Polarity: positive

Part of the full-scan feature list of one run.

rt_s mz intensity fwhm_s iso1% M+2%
232 756.450 2.1e6 3 33 6
232 576.375 1.6e6 3 27 4
232 716.456 3.6e5 3 31 6
232 734.744 3.6e5 3 23 4
232 558.364 3.1e5 3 26 4
232 734.851 1.5e5 3 - -
232 734.960 1.2e5 3 31 -
232 522.343 1.2e5 3 25 3
232 735.093 8.8e4 3 55 -
232 540.353 8.0e4 3 24 -
232 576.618 7.6e4 3 10 -
232 756.729 6.8e4 3 6 -
232 698.447 6.4e4 3 32 7
232 772.424 5.8e4 3 30 10
232 736.270 3.1e4 2 - -
232 576.807 2.6e4 2 - -
235 704.457 3.9e4 2 32 6
235 401.152 2.5e4 2 19 -
241 724.425 1.6e5 2 30 7
241 558.361 7.9e4 2 24 5
241 702.438 2.3e4 2 30 -
241 214.920 8.1e5 1 4 -
241 84.961 7.2e5 1 - -
241 298.045 3.5e4 2 - -
242 732.451 1.2e5 2 31 -
245 726.437 3.6e4 2 26 6
245 704.457 2.3e4 2 30 -
246 724.425 4.0e4 2 30 -
248 718.473 9.2e5 2 30 6
248 524.358 8.2e4 2 23 12
248 700.460 6.2e4 2 32 8
248 718.747 3.5e4 2 - -
248 740.453 2.8e5 3 33 6
248 560.377 2.2e5 3 25 4
248 542.367 1.2e5 3 25 4
250 738.437 1.7e6 3 34 -
250 558.366 2.6e6 3 25 -
250 716.456 9.0e5 3 31 -
250 540.353 5.8e5 3 24 -
250 522.343 3.7e5 3 25 -
